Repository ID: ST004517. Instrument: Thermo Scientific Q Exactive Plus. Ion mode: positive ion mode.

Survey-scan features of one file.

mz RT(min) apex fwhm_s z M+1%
279.2317 12.75 5.8e6 3 1 19
297.2422 12.75 4.9e6 3 1 19
315.2528 12.75 4.8e6 3 1 27
302.3052 12.81 2.6e7 3 1 20
110.0199 12.82 3.7e7 9 - -
113.9636 12.82 1.3e7 6 - -
89.5066 12.82 5.1e6 11 - -
98.5119 12.86 2.9e7 16 1 0
300.2895 12.91 1.2e7 3 1 20
111.0201 12.91 9.4e6 78 - -
182.9851 12.91 6.2e6 50 1 5
113.9636 12.94 1.3e7 26 - -
154.9902 12.95 1.0e7 24 - -
385.3420 12.95 5.8e6 2 1 24
631.1416 12.99 4.8e6 3 1 40
357.2785 13.00 3.6e8 3 1 26
785.5914 13.00 8.8e7 3 1 54
375.2891 13.00 3.7e7 3 1 28
339.2682 13.00 1.3e7 3 1 25
674.5041 13.00 6.9e6 5 1 37
586.4155 13.02 7.0e6 6 1 31
419.3515 13.03 5.5e6 3 1 29
110.0200 13.07 2.9e7 9 1 0
520.3393 13.08 2.7e7 3 1 29
373.2736 13.11 1.3e7 3 1 26
602.2122 13.11 8.6e6 3 1 41
98.5120 13.12 2.4e7 21 - -
400.3421 13.12 6.3e6 3 1 27
200.2007 13.18 1.7e7 3 1 12
632.2227 13.18 4.8e6 2 1 37
616.1914 13.19 1.4e7 3 1 40
297.2326 13.19 1.4e7 3 1 22
383.3307 13.20 6.0e6 4 1 30
457.3673 13.27 2.0e7 3 1 32
439.3568 13.27 6.9e6 3 1 31
454.2927 13.29 1.1e7 4 1 23
644.4576 13.31 5.2e6 6 1 32
110.0200 13.32 2.0e7 6 - -
255.2319 13.32 5.2e6 3 1 15
496.3393 13.33 2.4e7 4 1 27
638.1863 13.36 6.5e6 3 1 38
98.5120 13.40 1.4e7 25 - -
594.1603 13.45 7.9e6 2 1 33
322.2589 13.48 5.2e6 3 - -
258.2428 13.50 1.2e7 8 1 17
366.2849 13.50 8.6e6 3 1 18
704.5146 13.50 7.7e6 3 1 40
660.4885 13.52 1.5e7 3 1 38
522.3548 13.52 6.6e6 4 1 28
410.3110 13.52 6.5e6 4 1 24
454.3371 13.52 5.0e6 4 1 24
616.4624 13.53 3.2e7 4 1 34
572.4364 13.56 5.7e7 3 1 32
528.4099 13.57 1.3e8 3 1 29
533.3653 13.57 6.5e6 3 1 36
511.3840 13.57 6.1e6 3 - -
484.3838 13.58 2.3e8 3 1 26
281.2474 13.58 5.1e7 3 1 20
263.2368 13.58 1.7e7 3 1 20
489.3392 13.58 1.4e7 3 1 32
467.3573 13.58 1.3e7 3 1 22
702.4988 13.58 7.1e6 6 1 33
440.3577 13.60 3.1e8 3 1 23
308.2793 13.60 3.6e7 3 1 17
445.3130 13.60 2.8e7 3 1 25
423.3311 13.60 2.4e7 3 1 27
291.2527 13.60 2.0e7 3 1 16
313.2347 13.60 7.1e6 4 1 21
790.5875 13.60 5.1e6 6 1 41
396.3315 13.61 3.1e8 3 1 22
352.3054 13.61 1.5e8 3 1 20
335.2788 13.61 4.8e7 3 1 20
401.2869 13.61 4.0e7 3 1 22
379.3049 13.61 3.7e7 3 1 20
322.2738 13.61 2.0e7 3 1 22
357.2608 13.61 1.7e7 3 1 21
434.3214 13.62 9.3e6 3 2 45
356.2794 13.66 1.6e7 3 1 21
400.3055 13.66 1.2e7 3 1 24
762.5566 13.66 8.3e6 4 1 43
718.5304 13.70 1.5e7 4 1 39
674.5042 13.71 3.5e7 4 1 39
630.4781 13.74 6.1e7 4 1 35
586.4521 13.78 1.2e8 4 1 33
591.4075 13.78 5.7e6 3 1 34
569.4257 13.78 4.9e6 4 1 31
542.4257 13.79 2.3e8 4 1 31
525.3994 13.79 9.2e6 4 1 32
547.3811 13.81 1.1e7 3 1 25
498.3996 13.83 4.0e8 3 1 28
503.3549 13.83 1.8e7 3 1 27
481.3732 13.83 1.7e7 3 1 29
628.4625 13.83 5.2e6 3 1 32
380.3005 13.85 6.7e6 3 1 21
454.3735 13.86 3.9e8 3 1 26
459.3288 13.86 3.0e7 3 1 24
437.3471 13.86 2.3e7 3 1 26
762.5562 13.86 5.7e6 3 1 37
424.3266 13.86 5.7e6 4 1 21
718.5304 13.87 1.8e7 3 1 37
584.4364 13.87 1.2e7 3 1 31
760.5409 13.87 5.3e6 7 1 44
410.3474 13.88 3.4e8 3 1 23
415.3027 13.88 5.2e7 3 1 24
393.3208 13.88 3.6e7 3 1 21
366.3213 13.90 1.2e8 3 1 21
349.2947 13.90 3.7e7 3 1 20
674.5041 13.90 3.1e7 3 1 38
540.4099 13.90 2.0e7 3 1 29
371.2766 13.90 1.7e7 3 1 19
630.4779 13.91 4.2e7 4 1 35
496.3839 13.92 2.1e7 4 1 28
305.2685 13.92 1.3e7 4 1 18
283.2631 13.94 1.1e8 4 1 20
586.4520 13.94 8.0e7 3 1 33
322.2951 13.94 2.1e7 4 1 18
591.4074 13.94 6.7e6 3 1 32
265.2526 13.95 1.6e7 4 1 19
542.4256 13.96 1.4e8 3 1 30
452.3579 13.96 3.7e7 3 1 26
547.3809 13.96 9.4e6 4 1 29
586.2172 13.96 8.1e6 3 - -
498.3994 13.97 2.4e8 3 1 28
503.3547 13.97 1.5e7 3 1 28
463.3424 13.97 9.4e6 3 2 42
481.3731 13.97 8.7e6 3 1 28
454.3733 13.99 3.1e8 3 1 25
459.3286 13.99 3.7e7 3 1 26
437.3469 13.99 1.5e7 3 1 25
688.5199 13.99 5.5e6 7 1 40
410.3472 14.00 2.5e8 3 1 23
366.3212 14.00 8.2e7 3 1 21
415.3025 14.00 4.0e7 3 1 23
408.3317 14.00 2.8e7 3 1 24
349.2946 14.00 2.8e7 3 1 21
393.3207 14.00 2.5e7 3 1 21
322.2951 14.00 1.8e7 3 1 18
371.2766 14.00 1.4e7 3 1 22
305.2685 14.00 1.3e7 3 1 20
441.3294 14.00 1.1e7 3 2 48
110.0200 14.00 8.0e6 13 - -
327.2504 14.00 6.3e6 3 1 20
324.2896 14.03 3.0e8 3 1 22
346.2716 14.03 1.3e7 3 1 22
364.3056 14.03 1.1e7 4 1 20
644.4938 14.03 1.0e7 6 1 36
820.5982 14.03 8.2e6 3 1 44
776.5722 14.05 1.3e7 4 1 41
468.3529 14.05 4.9e6 3 1 22
732.5463 14.08 3.0e7 4 1 41
600.4678 14.08 2.1e7 5 1 32
424.3268 14.08 5.0e6 4 1 24
688.5201 14.12 5.3e7 3 1 37
556.4418 14.12 3.5e7 6 1 32
98.5120 14.13 5.5e6 17 - -
644.4939 14.14 9.8e7 3 1 36
649.4492 14.14 5.4e6 3 1 36
600.4678 14.17 1.5e8 4 1 34
605.4232 14.17 8.1e6 4 1 32
556.4418 14.21 2.6e8 3 1 31
561.3972 14.21 1.4e7 3 1 29
539.4152 14.21 5.9e6 3 1 33
642.4785 14.22 5.9e6 3 1 40
462.3530 14.22 5.8e6 9 2 49
512.4154 14.24 3.5e8 3 1 29
517.3707 14.24 1.7e7 4 1 30
495.3890 14.24 7.4e6 3 1 31
598.4519 14.25 1.2e7 4 1 33
732.5462 14.25 6.0e6 4 1 37
98.5120 14.25 5.4e6 13 - -
468.3892 14.26 3.7e8 4 1 27
473.3444 14.26 4.2e7 4 1 26
451.3627 14.26 1.4e7 4 1 24
688.5200 14.28 1.3e7 3 1 38
441.3726 14.29 2.5e7 3 1 32
644.4939 14.29 2.1e7 4 1 36
554.4261 14.29 2.0e7 3 1 32
424.3631 14.30 2.4e8 3 1 24
429.3185 14.30 3.5e7 3 1 27
407.3366 14.30 1.6e7 3 1 23
452.3942 14.30 4.9e6 3 1 22
600.4677 14.32 3.6e7 3 1 33
510.3996 14.32 2.9e7 3 1 28
363.3104 14.32 1.4e7 4 1 22
380.3370 14.33 5.3e7 4 1 22
385.2924 14.33 9.3e6 7 1 22
556.4417 14.34 5.0e7 4 1 31
512.4154 14.35 9.9e7 3 1 29
466.3738 14.35 3.8e7 3 1 26
517.3708 14.35 1.2e7 3 1 28
471.3291 14.35 6.6e6 3 1 24
468.3894 14.37 1.1e8 4 1 26
473.3448 14.37 1.6e7 3 1 25
336.3108 14.37 1.1e7 3 1 16
319.2844 14.37 9.0e6 3 1 20
300.2898 14.38 1.6e7 3 1 19
422.3477 14.39 2.2e7 3 1 26
448.3376 14.39 5.7e6 3 2 52
702.5361 14.39 4.9e6 6 1 39
378.3216 14.43 5.2e6 3 1 21
790.5884 14.45 4.9e6 3 1 41
398.2330 14.47 5.3e6 3 1 25
746.5625 14.49 8.9e6 4 1 41
702.5364 14.51 1.3e7 4 1 39
658.5100 14.54 3.0e7 4 1 37
326.3056 14.55 6.0e7 3 1 21
491.3742 14.55 6.9e6 10 2 55
614.4840 14.58 4.8e7 4 1 35
548.3007 14.59 5.3e6 3 1 36
570.4578 14.61 5.9e7 3 1 34
526.4312 14.65 8.4e7 4 1 30
531.3866 14.65 7.6e6 4 1 29
568.4421 14.66 6.4e6 3 1 34
482.4053 14.67 9.3e7 3 1 27
487.3606 14.67 1.2e7 3 1 28
438.3793 14.70 4.4e7 4 1 26
524.4159 14.70 6.3e6 3 1 30
443.3346 14.71 1.0e7 4 1 25
480.3899 14.74 6.8e6 4 1 28
394.3531 14.75 1.0e7 4 1 22
520.3951 14.91 5.0e6 8 2 57
336.2901 14.96 7.9e6 3 1 23
628.4998 14.97 6.8e6 5 1 36
584.4735 15.00 9.1e6 5 1 35
540.4472 15.04 1.4e7 4 1 32
496.4212 15.08 1.8e7 4 1 29
593.2761 15.09 8.6e6 3 1 39
452.3950 15.13 5.8e6 4 1 27
226.9515 18.06 2.5e7 3 - -
118.0862 18.06 1.0e7 2 - -
144.9822 18.06 8.3e6 4 1 3
128.1434 18.06 6.2e6 6 1 8
158.9640 18.06 5.6e6 3 - -
102.1277 18.06 5.5e6 3 1 5
142.1591 18.06 5.3e6 4 1 12
99.5121 18.09 1.6e7 6 - -
139.9877 18.09 1.3e7 5 1 4
182.9850 18.09 8.9e6 6 1 5
98.5119 18.10 3.7e7 7 1 0
111.0200 18.10 3.6e7 5 - -
110.0199 18.10 3.6e7 7 - -
112.0178 18.10 1.4e7 5 - -
113.9635 18.10 1.3e7 12 1 2
154.9900 18.10 1.1e7 9 - -
89.5066 18.10 6.8e6 6 - -
98.5118 18.20 1.7e7 7 - -
